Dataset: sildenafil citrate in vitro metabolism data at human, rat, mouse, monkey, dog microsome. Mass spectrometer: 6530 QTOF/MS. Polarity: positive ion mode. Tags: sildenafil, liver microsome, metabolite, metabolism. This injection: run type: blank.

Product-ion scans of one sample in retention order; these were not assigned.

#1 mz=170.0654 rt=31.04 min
+++ [over 50%]: 102.950 136.897
+ [up to 15%]: 103.007 130.089

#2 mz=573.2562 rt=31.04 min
+++ [over 50%]: 573.254
++ [15 to 50%]: 343.137 501.230
+ [up to 15%]: 139.001 216.910 217.910 218.907 220.898 271.109 324.817 335.816 344.151 403.776 502.239

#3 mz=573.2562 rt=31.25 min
+++ [over 50%]: 573.258
++ [15 to 50%]: 343.137
+ [up to 15%]: 172.921 207.856 216.913 253.103 271.119 285.927 344.147 408.272 410.775 457.207 486.196 501.237

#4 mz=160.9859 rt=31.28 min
+++ [over 50%]: 100.950 116.060
++ [15 to 50%]: 100.074 101.958
+ [up to 15%]: 117.056 131.142 136.916 138.028

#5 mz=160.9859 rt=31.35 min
+++ [over 50%]: 100.957
++ [15 to 50%]: 105.033 117.054 151.942
+ [up to 15%]: 100.082 101.087 101.958 104.903 105.858 106.073 106.980 118.072

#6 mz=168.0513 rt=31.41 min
+++ [over 50%]: 100.955 102.950
++ [15 to 50%]: 156.182
+ [up to 15%]: 112.937 164.951

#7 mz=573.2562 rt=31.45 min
+++ [over 50%]: 573.256
++ [15 to 50%]: 343.137
+ [up to 15%]: 214.911 234.805 250.869 262.904 271.116 322.262 325.125 347.856 390.882 398.274 501.236 502.242

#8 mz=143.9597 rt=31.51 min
+++ [over 50%]: 102.942
++ [15 to 50%]: 100.957 106.035 141.101

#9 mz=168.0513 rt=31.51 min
+++ [over 50%]: 100.958
++ [15 to 50%]: 124.955 138.904
+ [up to 15%]: 114.058 118.964 134.976 164.936

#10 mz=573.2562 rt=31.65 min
+++ [over 50%]: 573.256
++ [15 to 50%]: 343.139
+ [up to 15%]: 250.857 253.103 256.886 271.116 271.930 346.718 354.730 402.785 457.204 499.205 501.239 502.243

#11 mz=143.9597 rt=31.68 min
+++ [over 50%]: 100.952
++ [15 to 50%]: 103.051 103.955 117.057
+ [up to 15%]: 101.091 119.928

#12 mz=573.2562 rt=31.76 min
+++ [over 50%]: 573.253
++ [15 to 50%]: 343.141
+ [up to 15%]: 236.810 250.859 253.103 271.109 325.134 344.137 345.148 360.748 384.743 501.235 502.227 516.677

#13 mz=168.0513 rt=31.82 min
+++ [over 50%]: 136.982
++ [15 to 50%]: 108.928
+ [up to 15%]: 100.954 106.864

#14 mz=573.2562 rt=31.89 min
+++ [over 50%]: 573.255
++ [15 to 50%]: 343.138
+ [up to 15%]: 155.014 162.863 173.996 182.959 238.809 252.853 253.102 260.887 271.116 370.785 485.205 501.231

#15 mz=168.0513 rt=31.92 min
+++ [over 50%]: 100.961
++ [15 to 50%]: 104.950 124.965 132.906
+ [up to 15%]: 120.870 137.015 141.814 160.832

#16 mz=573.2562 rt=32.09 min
+++ [over 50%]: 573.257
++ [15 to 50%]: 343.137
+ [up to 15%]: 102.949 205.873 242.956 250.847 271.110 325.125 344.143 345.140 397.728 410.793 501.226 502.225

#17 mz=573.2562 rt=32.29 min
+++ [over 50%]: 573.256
++ [15 to 50%]: 343.139
+ [up to 15%]: 167.087 181.053 248.847 315.862 344.138 350.812 393.709 424.803 429.211 501.233 502.240 511.417

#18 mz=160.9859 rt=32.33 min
+++ [over 50%]: 103.019 106.063
++ [15 to 50%]: 100.956 104.959
+ [up to 15%]: 103.070 105.054 114.070 116.840 132.986 135.038

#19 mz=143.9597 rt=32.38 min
+++ [over 50%]: 100.955
+ [up to 15%]: 102.721 134.654

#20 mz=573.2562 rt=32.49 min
+++ [over 50%]: 573.255
++ [15 to 50%]: 343.139
+ [up to 15%]: 172.861 217.927 254.841 328.780 344.133 362.785 383.756 394.809 501.236 502.229 503.230 520.702

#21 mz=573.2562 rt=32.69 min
+++ [over 50%]: 573.258
++ [15 to 50%]: 343.138
+ [up to 15%]: 216.909 253.103 271.120 284.767 317.786 337.256 344.143 408.257 451.691 476.222 501.243 504.735

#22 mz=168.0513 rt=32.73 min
+++ [over 50%]: 100.955 112.070
++ [15 to 50%]: 155.905
+ [up to 15%]: 104.946 105.145 123.045 131.997 148.184 150.870 153.809 159.086

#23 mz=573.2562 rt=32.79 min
+++ [over 50%]: 573.254
++ [15 to 50%]: 343.136
+ [up to 15%]: 205.867 222.863 271.113 272.847 303.299 376.344 395.320 408.737 485.206 501.242 502.235 504.233

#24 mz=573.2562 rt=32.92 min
+++ [over 50%]: 573.254
++ [15 to 50%]: 343.138 501.230
+ [up to 15%]: 105.069 177.829 236.816 271.118 300.883 325.123 344.144 364.740 398.817 411.695 502.249

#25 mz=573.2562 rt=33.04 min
+++ [over 50%]: 573.254
++ [15 to 50%]: 343.140 501.231
+ [up to 15%]: 190.860 271.118 289.123 293.844 321.872 344.134 396.793 429.213 451.679 456.746 485.194

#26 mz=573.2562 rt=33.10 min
+++ [over 50%]: 573.254
++ [15 to 50%]: 343.142
+ [up to 15%]: 100.956 184.045 253.109 270.948 271.118 344.141 438.733 482.154 485.201 501.237 502.236 503.229

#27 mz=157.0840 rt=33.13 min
+++ [over 50%]: 102.956 143.065
++ [15 to 50%]: 103.054 114.953 119.904 144.070
+ [up to 15%]: 118.871

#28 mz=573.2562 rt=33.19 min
+++ [over 50%]: 573.257
++ [15 to 50%]: 343.139 501.230
+ [up to 15%]: 120.101 160.861 271.119 313.838 325.121 327.162 344.139 390.832 485.202 502.246 503.248

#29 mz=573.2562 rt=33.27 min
+++ [over 50%]: 573.257
++ [15 to 50%]: 343.136
+ [up to 15%]: 144.111 211.087 230.930 253.108 271.116 325.130 343.726 344.142 485.212 501.232 502.242 504.224

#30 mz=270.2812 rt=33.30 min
+++ [over 50%]: 100.957 102.930 109.091 112.980 122.914 212.232
++ [15 to 50%]: 100.075 101.964 108.962 110.972 122.948 124.928 132.898 140.961

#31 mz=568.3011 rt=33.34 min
+++ [over 50%]: 100.048
++ [15 to 50%]: 101.050
+ [up to 15%]: 123.083 130.156 133.094 143.082 248.955 282.925 287.025 289.111 323.122 488.259 493.746 513.193

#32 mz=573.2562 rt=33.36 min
+++ [over 50%]: 573.255
++ [15 to 50%]: 343.138
+ [up to 15%]: 253.104 271.117 272.113 325.128 344.141 413.184 429.207 457.214 485.203 501.237 502.234 503.232

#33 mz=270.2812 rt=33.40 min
+++ [over 50%]: 102.091 212.242
++ [15 to 50%]: 116.949 121.035 121.967 122.977 124.029 125.081 135.026 140.964 142.064 184.107 192.120 221.807

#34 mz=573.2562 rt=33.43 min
+++ [over 50%]: 573.256
++ [15 to 50%]: 343.138
+ [up to 15%]: 253.105 271.116 272.118 325.129 343.366 344.144 345.142 429.209 485.199 501.233 502.236 503.245

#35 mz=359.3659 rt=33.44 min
+++ [over 50%]: 146.118
++ [15 to 50%]: 102.092 270.281
+ [up to 15%]: 100.078 104.107 147.122 212.238 213.240 228.271 271.282

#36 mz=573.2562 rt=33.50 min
+++ [over 50%]: 573.256
++ [15 to 50%]: 343.138
+ [up to 15%]: 253.105 271.116 272.126 325.126 343.363 344.139 345.147 457.204 485.202 501.234 502.238 503.241

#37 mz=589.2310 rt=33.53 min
+++ [over 50%]: 100.077 102.088 126.992 128.957 160.976 189.071 191.118 262.086 267.006 287.080 309.331 341.971 433.219 476.333

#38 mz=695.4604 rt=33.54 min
+++ [over 50%]: 695.460
+ [up to 15%]: 270.278 325.121 357.200 627.257

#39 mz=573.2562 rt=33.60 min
+++ [over 50%]: 573.256
++ [15 to 50%]: 343.138
+ [up to 15%]: 253.106 271.117 289.129 325.129 344.141 345.143 413.180 429.212 457.209 485.203 501.234 502.236

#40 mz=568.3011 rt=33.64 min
+++ [over 50%]: 100.048
++ [15 to 50%]: 101.049
+ [up to 15%]: 106.083 141.019 143.067 173.069 174.989 177.102 216.898 225.147 235.109 296.233 325.125 334.161

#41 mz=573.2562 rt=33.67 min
+++ [over 50%]: 573.256
++ [15 to 50%]: 343.139
+ [up to 15%]: 253.106 271.116 272.121 325.131 344.143 345.142 413.180 485.203 486.209 501.233 502.239 503.242

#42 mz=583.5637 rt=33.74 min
+++ [over 50%]: 340.305 370.316
++ [15 to 50%]: 172.115 371.318
+ [up to 15%]: 114.072 127.057 202.126 298.259 314.291 339.306 341.307 342.308 369.319 372.318

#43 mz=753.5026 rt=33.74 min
+++ [over 50%]: 753.501
+ [up to 15%]: 753.836

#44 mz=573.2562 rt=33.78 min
+++ [over 50%]: 573.255
++ [15 to 50%]: 288.290 343.137
+ [up to 15%]: 125.098 253.102 271.116 289.293 325.128 344.142 345.143 457.212 485.208 501.232 502.235

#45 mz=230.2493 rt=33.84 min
+++ [over 50%]: 102.954 119.031 134.099
++ [15 to 50%]: 104.951 105.964 106.073 107.081 121.068 125.993 128.060 137.079 158.083 163.089 164.087

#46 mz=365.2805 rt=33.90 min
+++ [over 50%]: 240.234
++ [15 to 50%]: 109.102 183.180
+ [up to 15%]: 108.039 120.104 126.053 131.085 146.008 166.091 182.954 195.042 241.239 301.216 307.276

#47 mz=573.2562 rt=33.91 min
+++ [over 50%]: 573.255
++ [15 to 50%]: 343.139
+ [up to 15%]: 177.117 184.070 253.102 271.117 288.286 325.125 344.142 415.229 485.205 501.232 502.238 503.242

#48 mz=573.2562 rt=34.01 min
+++ [over 50%]: 573.256
++ [15 to 50%]: 343.139
+ [up to 15%]: 109.100 214.253 240.234 241.232 253.104 271.119 344.142 485.209 501.232 501.328 502.230 503.231

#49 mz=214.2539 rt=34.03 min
+++ [over 50%]: 109.004 115.052
++ [15 to 50%]: 112.973 123.000 135.098 135.977 166.986
+ [up to 15%]: 100.953 168.004 175.829

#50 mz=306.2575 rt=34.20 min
+++ [over 50%]: 120.058 138.068
++ [15 to 50%]: 122.055 140.067
+ [up to 15%]: 107.053 118.873 121.060 136.053 139.068 146.036 212.236 214.254 217.053 306.256

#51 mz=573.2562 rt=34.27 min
+++ [over 50%]: 573.255
++ [15 to 50%]: 343.138
+ [up to 15%]: 124.092 161.057 171.075 237.101 253.102 271.117 325.132 344.143 485.201 501.232 502.244 503.235

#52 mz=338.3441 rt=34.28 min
+++ [over 50%]: 100.074 107.087 109.101 121.104
++ [15 to 50%]: 111.080 112.988 114.088 115.974 127.002 135.119 146.099 157.062 195.119 222.988

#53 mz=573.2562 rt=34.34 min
+++ [over 50%]: 573.254
++ [15 to 50%]: 343.138 501.232
+ [up to 15%]: 131.069 253.101 271.119 313.104 325.126 344.143 345.148 485.193 502.236 503.239 505.346

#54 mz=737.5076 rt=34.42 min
+++ [over 50%]: 737.506
+ [up to 15%]: 325.127

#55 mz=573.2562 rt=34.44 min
+++ [over 50%]: 573.255
++ [15 to 50%]: 343.138
+ [up to 15%]: 195.062 253.110 271.119 289.131 325.126 344.144 345.139 485.199 486.208 501.237 502.237 503.238

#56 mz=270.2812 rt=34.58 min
+++ [over 50%]: 102.095 106.956 107.048 108.959 110.977 114.967 118.958 124.936 125.078 125.984 130.959 212.240
++ [15 to 50%]: 134.867 150.982

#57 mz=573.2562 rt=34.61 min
+++ [over 50%]: 573.255
++ [15 to 50%]: 343.139 501.231
+ [up to 15%]: 149.022 253.103 271.116 325.125 344.142 345.141 413.176 429.204 457.218 485.206 502.238

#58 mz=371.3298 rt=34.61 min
+++ [over 50%]: 268.263
++ [15 to 50%]: 109.101 255.232 269.270
+ [up to 15%]: 111.118 120.946 123.119 124.117 134.103 137.129 138.138 159.998 183.066 213.088

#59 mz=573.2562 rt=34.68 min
+++ [over 50%]: 573.254
++ [15 to 50%]: 343.139
+ [up to 15%]: 143.103 253.110 271.118 325.124 344.141 345.139 413.180 485.204 486.206 501.234 502.239 503.244

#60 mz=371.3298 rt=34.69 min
+++ [over 50%]: 268.265
++ [15 to 50%]: 109.100
+ [up to 15%]: 102.085 110.099 111.116 123.116 137.131 151.149 160.869 183.111 205.112 211.206 255.227 269.266

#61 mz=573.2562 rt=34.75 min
+++ [over 50%]: 573.255
++ [15 to 50%]: 343.138
+ [up to 15%]: 253.107 271.116 289.127 325.125 344.142 345.139 413.174 452.147 485.198 501.231 502.232 503.249

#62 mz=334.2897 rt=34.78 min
+++ [over 50%]: 120.058 138.068
++ [15 to 50%]: 122.055 140.065
+ [up to 15%]: 106.043 118.872 120.881 121.059 123.055 136.054 139.071 240.271 242.285 334.287

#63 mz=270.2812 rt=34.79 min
+++ [over 50%]: 100.954 102.089 108.966 109.059 119.080
++ [15 to 50%]: 102.952 107.032 110.976 111.083 117.963 144.979 150.971 159.077 211.114

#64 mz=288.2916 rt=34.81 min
+++ [over 50%]: 102.091 120.101
++ [15 to 50%]: 107.087 112.990 158.094 214.248
+ [up to 15%]: 100.022 113.067 116.943 122.957 133.089 146.920 171.110 243.110

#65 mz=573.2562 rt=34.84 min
+++ [over 50%]: 573.255
++ [15 to 50%]: 343.138 501.234
+ [up to 15%]: 253.107 254.112 271.115 289.121 310.882 325.131 344.141 485.201 486.217 502.243 503.242

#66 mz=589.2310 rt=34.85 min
+++ [over 50%]: 305.986 325.128 572.400
++ [15 to 50%]: 155.989 182.087 216.910 217.097 227.014 253.117 271.121 303.130 305.051 310.310 523.274

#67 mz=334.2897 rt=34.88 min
+++ [over 50%]: 120.057 138.067
++ [15 to 50%]: 122.055 140.064
+ [up to 15%]: 118.873 119.082 121.060 134.866 136.055 139.075 156.971 160.867 240.264 242.289

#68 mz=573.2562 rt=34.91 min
+++ [over 50%]: 573.256
++ [15 to 50%]: 343.138
+ [up to 15%]: 101.057 253.110 271.117 289.123 325.132 344.143 345.137 413.186 429.212 485.209 501.236 502.237

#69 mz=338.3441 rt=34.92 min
+++ [over 50%]: 107.087 121.095
++ [15 to 50%]: 105.068 109.107 122.112 123.123 123.963 132.910 156.182 156.976 158.975 159.069 169.013 284.149

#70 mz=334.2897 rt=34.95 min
+++ [over 50%]: 120.057 138.066
++ [15 to 50%]: 122.055 136.053 140.064
+ [up to 15%]: 102.967 116.877 116.984 117.962 118.873 120.869 134.867 142.912 235.137

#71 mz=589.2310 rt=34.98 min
+++ [over 50%]: 325.130
+ [up to 15%]: 111.050 123.080 125.129 127.079 157.121 271.126 289.117 289.158 309.337 314.177 326.127 343.132 519.242

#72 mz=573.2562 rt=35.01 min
+++ [over 50%]: 573.256
++ [15 to 50%]: 343.138 501.234
+ [up to 15%]: 253.108 271.118 325.130 344.143 345.141 413.179 429.215 457.198 485.200 486.202 502.237

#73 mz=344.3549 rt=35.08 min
+++ [over 50%]: 102.092 120.104
++ [15 to 50%]: 118.086 270.319
+ [up to 15%]: 100.077 116.877 121.098 126.921 140.913 170.994 202.084 271.317 291.293 298.316

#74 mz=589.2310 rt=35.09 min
+++ [over 50%]: 325.127
++ [15 to 50%]: 139.005 251.940 263.124 269.132 283.270 309.326 358.141 443.212
+ [up to 15%]: 193.073 296.128 340.765 415.152 480.207

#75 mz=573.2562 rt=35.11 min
+++ [over 50%]: 573.255
++ [15 to 50%]: 343.137
+ [up to 15%]: 253.106 271.116 272.118 325.129 344.141 345.145 429.208 457.209 485.203 501.234 502.236 503.236

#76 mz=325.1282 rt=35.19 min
+++ [over 50%]: 111.966 119.002 119.087 124.084 149.053 154.823 178.891 181.107
++ [15 to 50%]: 134.944 142.976 166.074 180.943 199.138 281.302

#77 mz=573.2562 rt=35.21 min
+++ [over 50%]: 573.256
++ [15 to 50%]: 343.140
+ [up to 15%]: 253.105 254.107 271.118 289.123 325.129 344.141 345.147 429.209 485.204 501.235 502.237 503.245

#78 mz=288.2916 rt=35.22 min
+++ [over 50%]: 102.094 120.101
++ [15 to 50%]: 124.989 126.916 158.868 214.253
+ [up to 15%]: 100.975 101.960 109.100 109.963 116.912 125.987 131.080 147.979

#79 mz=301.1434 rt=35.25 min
+++ [over 50%]: 108.962
++ [15 to 50%]: 102.913 110.955 111.025 112.992 144.906 157.870 162.985 179.055
+ [up to 15%]: 118.964 130.069 130.907 182.954 194.974

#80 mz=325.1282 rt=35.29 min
+++ [over 50%]: 118.876 135.119 147.969 150.971 152.052
++ [15 to 50%]: 101.968 109.101 115.965 123.098 131.034 149.024 152.961 195.888 197.082

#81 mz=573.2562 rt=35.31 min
+++ [over 50%]: 573.256
++ [15 to 50%]: 343.138
+ [up to 15%]: 253.107 271.118 289.127 325.128 344.143 345.152 485.206 486.199 501.232 502.239 503.246

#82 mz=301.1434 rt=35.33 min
+++ [over 50%]: 108.960 110.962 118.870 146.918
++ [15 to 50%]: 116.881 130.907 132.871 134.863 138.988 162.065 162.922 199.131 216.132 262.106

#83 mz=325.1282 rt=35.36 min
+++ [over 50%]: 100.919 109.103 137.136 147.075 152.837 157.983
++ [15 to 50%]: 102.088 141.001 144.996 152.988 212.087 225.154 238.097 310.084

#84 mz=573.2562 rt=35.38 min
+++ [over 50%]: 573.255
++ [15 to 50%]: 343.139
+ [up to 15%]: 133.091 253.108 271.116 289.124 305.128 325.134 344.143 457.201 485.195 501.232 502.240 503.242

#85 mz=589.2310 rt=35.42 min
+++ [over 50%]: 325.130
++ [15 to 50%]: 112.985 119.083 126.968 145.072 254.109 257.225 283.265 289.128 310.322 329.000 380.888 519.284 575.102

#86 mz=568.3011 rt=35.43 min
+++ [over 50%]: 100.048 101.052
++ [15 to 50%]: 106.089 111.118 136.992 184.073 189.008 214.147 214.247 283.259 325.117 326.125 415.780
+ [up to 15%]: 343.125

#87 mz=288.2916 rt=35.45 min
+++ [over 50%]: 102.092 120.104
++ [15 to 50%]: 100.947 128.982 212.241 214.259 215.255
+ [up to 15%]: 103.090 115.023 118.082 142.906 144.132 145.092 157.105

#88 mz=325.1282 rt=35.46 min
+++ [over 50%]: 115.045 118.881 152.051 153.077 196.039 224.001
++ [15 to 50%]: 101.023 110.064 130.990 137.923 143.973 160.031 220.893 281.978

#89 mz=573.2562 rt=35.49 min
+++ [over 50%]: 573.256
++ [15 to 50%]: 343.138
+ [up to 15%]: 253.106 271.116 325.129 344.142 345.143 457.212 465.872 485.199 486.211 501.233 502.235 503.236

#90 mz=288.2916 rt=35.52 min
+++ [over 50%]: 102.089 120.101
++ [15 to 50%]: 107.081 117.963 118.092 126.912 130.969 134.906 146.924 171.111 204.027 214.120 214.248
+ [up to 15%]: 122.105

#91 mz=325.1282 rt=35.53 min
+++ [over 50%]: 100.958 211.019 251.041
++ [15 to 50%]: 106.095 107.102 116.874 118.874 125.969 152.836 180.930 186.226 196.087 244.797 310.117
